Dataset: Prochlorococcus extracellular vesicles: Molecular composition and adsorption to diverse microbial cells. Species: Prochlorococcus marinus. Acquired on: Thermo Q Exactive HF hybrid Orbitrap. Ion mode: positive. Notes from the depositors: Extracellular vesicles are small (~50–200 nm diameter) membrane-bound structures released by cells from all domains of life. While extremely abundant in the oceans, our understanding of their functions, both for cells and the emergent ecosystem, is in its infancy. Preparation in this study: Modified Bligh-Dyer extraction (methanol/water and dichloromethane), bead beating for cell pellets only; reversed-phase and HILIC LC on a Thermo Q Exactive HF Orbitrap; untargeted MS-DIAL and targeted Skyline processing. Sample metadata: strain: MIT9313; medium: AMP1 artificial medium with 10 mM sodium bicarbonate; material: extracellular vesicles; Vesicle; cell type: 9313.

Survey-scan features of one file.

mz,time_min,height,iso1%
145.097,12.94,4.5e5,-
131.082,12.94,3.8e5,-
128.082,12.94,3.7e5,-
157.108,12.94,3.5e5,-
156.113,12.94,3.3e5,-
153.113,12.94,3.2e5,-
101.108,12.94,2.9e5,-
200.008,12.94,2.9e5,-
143.082,12.94,2.6e5,-
128.118,12.94,2.5e5,-
150.103,12.94,2.5e5,-
169.108,12.94,2.4e5,-
184.108,12.94,2.3e5,-
170.093,12.94,2.2e5,-
186.124,12.94,2.0e5,17
146.093,12.94,1.9e5,-
155.093,12.94,1.9e5,-
158.092,12.94,1.8e5,-
181.108,12.94,1.7e5,-
183.034,12.94,1.6e5,-
129.066,12.94,1.6e5,-
141.007,12.94,1.6e5,-
157.097,12.94,1.4e5,-
165.114,12.94,1.4e5,-
155.081,12.94,1.4e5,-
155.118,12.94,1.3e5,-
171.124,12.94,1.1e5,-
113.082,12.94,1.1e5,-
159.113,12.94,1.1e5,-
132.077,12.94,1.1e5,-
182.092,12.94,1.1e5,-
172.144,12.94,1.0e5,-
153.102,12.94,8.6e4,-
206.077,12.94,8.2e4,-
180.113,12.94,7.9e4,-
171.088,12.94,7.7e4,-
194.104,12.94,7.6e4,-
141.085,12.94,7.4e4,-
212.139,12.94,6.4e4,-
252.144,12.94,6.0e4,-
187.108,12.94,6.0e4,-
91.051,12.94,5.9e4,-
104.082,12.94,5.7e4,-
180.062,12.94,5.2e4,-
128.071,12.94,5.0e4,-
162.103,12.94,4.8e4,-
102.075,12.94,4.7e4,-
133.076,12.94,4.5e4,-
205.108,12.94,4.1e4,-
139.061,12.94,4.1e4,-
139.050,12.94,3.8e4,-
189.113,12.94,3.8e4,-
168.113,12.95,3.7e5,-
99.092,12.95,3.3e5,-
138.103,12.95,2.4e5,-
158.129,12.95,2.3e5,-
170.129,12.95,1.9e5,-
127.098,12.95,1.5e5,-
199.119,12.95,1.3e5,-
155.129,12.95,1.2e5,-
169.097,12.95,9.8e4,-
178.109,12.95,4.9e4,-
239.149,12.95,4.5e4,-
195.088,12.95,4.2e4,-
313.176,12.95,4.0e4,-
97.992,12.97,3.7e5,-
314.002,12.97,1.1e5,-
183.078,12.98,6.6e4,-
340.969,12.98,6.3e4,-
339.935,12.98,4.2e4,-
259.963,13.00,2.2e5,-
223.954,13.00,1.7e5,-
281.946,13.00,7.9e4,-
241.953,13.00,7.5e4,-
342.004,13.00,5.9e4,-
257.930,13.00,5.6e4,-
261.961,13.00,5.4e4,-
260.997,13.02,4.6e5,26
242.999,13.02,4.2e5,-
276.975,13.02,2.0e5,-
223.033,13.02,1.5e5,-
303.921,13.02,1.4e5,-
217.950,13.02,1.2e5,-
362.945,13.02,9.3e4,-
280.984,13.02,7.4e4,-
360.912,13.02,6.9e4,-
244.997,13.02,5.4e4,-
400.244,13.02,4.0e4,-
201.973,13.03,2.0e5,-
348.977,13.03,1.9e5,30
442.912,13.03,1.1e5,-
401.898,13.03,1.1e5,-
400.931,13.03,7.5e4,-
279.983,13.03,7.0e4,-
385.954,13.03,6.7e4,-
356.941,13.03,6.6e4,-
150.077,13.03,4.9e4,-
468.924,13.03,4.2e4,-
373.093,13.05,8.9e4,-
320.964,13.05,5.1e4,-
